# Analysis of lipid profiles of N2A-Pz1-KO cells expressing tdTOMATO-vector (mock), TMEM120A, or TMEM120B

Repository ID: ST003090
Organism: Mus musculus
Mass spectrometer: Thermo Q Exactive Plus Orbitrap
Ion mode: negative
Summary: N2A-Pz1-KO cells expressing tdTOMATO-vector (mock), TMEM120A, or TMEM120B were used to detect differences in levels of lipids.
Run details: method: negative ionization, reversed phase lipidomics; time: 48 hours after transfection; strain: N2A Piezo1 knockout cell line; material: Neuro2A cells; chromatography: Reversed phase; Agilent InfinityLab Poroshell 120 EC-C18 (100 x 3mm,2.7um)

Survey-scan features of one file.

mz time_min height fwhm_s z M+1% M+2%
203.0234 6.12 6.8e4 3 - - -
213.1499 6.14 1.4e5 9 - - -
202.9876 6.14 1.1e5 37 - - -
218.0065 6.16 2.9e5 15 - - -
206.0072 6.16 1.0e5 9 - - -
211.1342 6.18 9.6e4 2 - - -
218.0067 6.26 2.3e5 3 - - -
201.0257 6.27 4.6e5 5 - - -
211.1341 6.27 1.4e5 3 - - -
206.0072 6.31 9.9e4 4 - - -
203.0232 6.35 7.8e4 56 - - -
299.0062 6.36 5.0e5 7 - - -
203.0327 6.37 3.7e5 6 - - -
220.9960 6.38 1.0e5 31 - - -
253.1447 6.39 4.4e5 14 1 16 -
209.1548 6.39 1.7e5 13 1 20 -
201.0257 6.40 4.3e5 8 - - -
218.0065 6.40 2.6e5 5 - - -
299.0062 6.41 4.7e5 4 - - -
211.1341 6.45 1.4e5 4 - - -
573.2320 6.45 8.2e4 18 1 27 -
299.0062 6.46 4.8e5 9 - - -
201.0256 6.46 4.4e5 13 - - -
203.0327 6.47 3.6e5 2 - - -
461.1818 6.52 3.0e5 16 1 27 -
313.1145 6.52 7.2e4 11 - - -
444.9728 6.54 1.9e5 19 - - -
206.0071 6.57 1.1e5 89 - - -
285.1262 6.59 1.9e5 16 - - -
299.0061 6.60 4.8e5 6 - - -
223.0202 6.62 3.6e5 19 - - -
250.9761 6.62 1.1e5 23 - - -
421.1424 6.62 8.6e4 12 1 27 38
431.1713 6.62 7.2e4 12 - - -
477.1767 6.65 6.4e4 12 - - -
201.0256 6.67 4.3e5 3 - - -
202.9876 6.71 8.9e4 49 - - -
201.0256 6.72 4.0e5 5 - - -
447.1344 6.74 6.4e5 14 1 23 -
220.9960 6.74 9.2e4 40 - - -
232.9755 6.77 3.9e5 11 1 9 -
239.1290 6.80 1.6e5 30 - - -
494.9695 6.81 3.1e5 39 - - -
223.0284 6.81 1.8e5 3 - - -
299.0061 6.83 4.5e5 15 - - -
201.0256 6.84 3.6e5 54 - - -
223.0284 6.86 3.6e5 3 - - -
269.1759 6.87 9.7e4 36 - - -
557.2929 6.88 1.1e5 16 - - -
497.1673 6.88 7.3e4 37 - - -
243.1602 6.90 8.3e4 27 - - -
556.2896 6.91 3.4e5 18 - - -
240.0594 6.92 1.7e5 6 - - -
255.1603 6.92 1.2e5 48 - - -
223.0284 6.92 5.5e5 17 - - -
211.1341 6.92 2.4e5 28 - - -
224.0280 6.95 9.2e4 16 - - -
225.0253 6.95 6.4e4 18 - - -
203.0327 6.96 3.8e5 33 - - -
454.2212 6.96 1.2e5 14 1 22 -
309.1708 6.98 2.5e5 15 1 23 -
240.0594 6.98 2.3e5 12 - - -
267.1603 6.98 1.6e5 54 1 23 -
243.1602 6.98 1.3e5 4 - - -
223.0202 6.99 3.4e5 33 - - -
241.0566 7.00 1.4e5 18 - - -
218.0312 7.01 1.5e5 31 - - -
243.1602 7.01 1.3e5 21 - - -
212.1374 7.02 2.6e5 4 - - -
315.2289 7.06 6.6e4 25 - - -
544.9661 7.07 1.1e5 19 1 16 -
251.1654 7.08 1.0e5 18 - - -
270.2076 7.08 7.8e4 17 - - -
448.3069 7.09 8.2e4 10 - - -
245.1759 7.16 2.7e5 15 - - -
218.0319 7.17 1.2e5 3 - - -
218.0065 7.18 1.7e5 4 - - -
223.1341 7.18 1.4e5 6 - - -
239.1290 7.23 6.6e5 21 1 14 -
218.0065 7.24 1.8e5 48 - - -
223.1341 7.24 1.5e5 8 1 22 -
203.0327 7.27 3.8e5 2 - - -
225.1498 7.27 2.0e5 15 - - -
211.1342 7.30 3.7e5 5 - - -
223.0284 7.30 1.5e5 11 - - -
594.9633 7.30 9.4e4 13 - - -
225.1497 7.31 2.4e5 3 - - -
343.1762 7.33 6.6e4 50 - - -
348.2756 7.36 4.4e5 12 - - -
294.1792 7.36 1.0e5 19 - - -
218.0312 7.37 1.7e5 9 - - -
327.1814 7.37 7.4e4 60 - - -
203.0327 7.38 3.5e5 11 - - -
349.2789 7.39 9.6e4 12 - - -
293.1759 7.40 5.4e5 21 - - -
241.1447 7.42 1.9e5 25 - - -
223.0202 7.43 3.1e5 10 - - -
422.3277 7.43 7.1e4 13 - - -
203.0327 7.47 3.6e5 3 - - -
239.1291 7.47 2.5e5 11 - - -
225.1110 7.48 7.4e4 12 - - -
225.1497 7.49 3.6e5 11 - - -
365.1759 7.49 6.5e4 24 - - -
218.0312 7.54 1.7e5 11 - - -
293.1794 7.58 2.0e5 14 - - -
203.0327 7.59 3.7e5 8 - - -
255.1966 7.60 1.6e5 83 - - -
218.0318 7.60 1.5e5 3 - - -
644.9601 7.60 8.5e4 16 - - -
203.0326 7.62 4.3e5 17 - - -
241.1446 7.62 2.0e5 19 - - -
421.1551 7.66 2.1e5 12 - - -
401.3020 7.67 3.4e5 12 - - -
239.1290 7.68 1.1e5 15 - - -
431.1840 7.68 9.9e4 12 - - -
201.1497 7.68 8.4e4 30 - - -
423.1521 7.68 8.0e4 8 - - -
299.0807 7.68 7.8e4 12 - - -
448.1741 7.69 1.4e5 12 1 22 -
570.3413 7.69 7.3e4 13 - - -
201.0255 7.70 2.8e5 3 - - -
468.2472 7.70 1.2e5 17 - - -
537.0163 7.71 7.6e4 15 - - -
225.1497 7.72 5.0e5 15 - - -
213.1497 7.72 1.6e5 29 - - -
227.1654 7.72 1.1e5 99 - - -
402.3053 7.72 8.5e4 12 - - -
243.0856 7.74 1.1e5 33 - - -
223.0201 7.77 3.6e5 13 1 10 -
242.0824 7.77 6.4e5 33 - - -
467.2439 7.77 3.8e5 20 - - -
249.1496 7.77 2.5e5 13 - - -
348.1541 7.77 1.4e5 15 - - -
429.1539 7.79 2.5e5 14 1 17 -
498.2834 7.79 2.2e5 8 - - -
362.2910 7.79 1.6e5 19 1 33 -
551.0318 7.79 1.2e5 120 - - -
409.1665 7.79 1.2e5 13 - - -
323.1064 7.79 1.1e5 10 - - -
553.2844 7.79 8.4e4 10 1 27 -
306.0265 7.79 6.8e4 35 - - -
271.1914 7.80 1.0e5 17 - - -
309.1529 7.80 7.6e4 19 - - -
351.1286 7.80 6.7e4 15 - - -
674.1846 7.81 1.2e5 12 - - -
266.1475 7.83 2.1e5 14 - - -
663.2912 7.83 8.2e4 12 - - -
226.1531 7.84 9.7e4 28 - - -
350.1253 7.85 3.7e5 15 - - -
511.1568 7.85 1.8e5 14 - - -
268.1469 7.85 1.4e5 14 - - -
333.1352 7.85 8.4e4 12 - - -
223.0200 7.86 3.8e5 74 - - -
469.0292 7.86 2.8e5 126 - - -
593.1599 7.86 9.8e4 11 - - -
675.1879 7.86 8.0e4 8 - - -
695.0301 7.87 1.2e5 13 - - -
470.2542 7.87 9.0e4 7 2 61 -
510.2834 7.87 8.2e4 14 - - -
283.1551 7.87 7.5e4 86 - - -
267.1514 7.88 1.5e5 16 1 25 -
694.9578 7.88 1.3e5 13 - - -
291.0075 7.88 1.3e5 123 - - -
697.0271 7.88 9.8e4 13 1 34 52
265.1420 7.88 9.0e4 4 - - -
693.0331 7.88 8.7e4 7 - - -
275.1684 7.88 7.3e4 8 - - -
203.0326 7.90 4.0e5 7 - - -
311.2227 7.90 3.5e5 10 1 23 -
471.2620 7.90 8.0e4 9 - - -
388.0293 7.90 7.1e4 8 - - -
379.1559 7.91 1.6e5 15 - - -
313.0784 7.92 5.4e5 12 - - -
218.0316 7.92 2.8e5 3 - - -
373.0105 7.92 1.9e5 117 - - -
495.3800 7.92 1.9e5 12 1 40 -
455.0135 7.92 1.2e5 102 - - -
323.1896 7.93 2.9e5 16 1 17 -
427.8799 7.93 1.8e5 23 - - -
489.8721 7.93 1.6e5 21 - - -
282.9279 7.93 1.5e5 21 - - -
208.0979 7.93 1.3e5 15 1 17 -
275.1683 7.93 1.0e5 3 - - -
315.0752 7.93 7.9e4 10 - - -
314.0779 7.95 1.2e5 12 - - -
313.2383 7.95 9.0e4 21 - - -
239.1653 7.96 1.3e5 33 - - -
223.1339 7.96 8.2e4 15 - - -
280.1667 7.96 7.9e4 18 - - -
543.2568 7.97 7.7e4 15 - - -
338.1317 7.97 7.6e4 27 - - -
255.1602 7.99 2.7e5 31 - - -
280.9308 7.99 1.4e5 23 - - -
322.8986 7.99 7.0e4 20 - - -
493.8919 8.00 9.7e4 16 - - -
222.0771 8.00 8.6e4 27 - - -
491.8948 8.01 1.9e5 22 - - -
433.8710 8.01 1.4e5 17 - - -
498.2470 8.01 1.3e5 27 1 28 -
203.0326 8.03 4.3e5 10 - - -
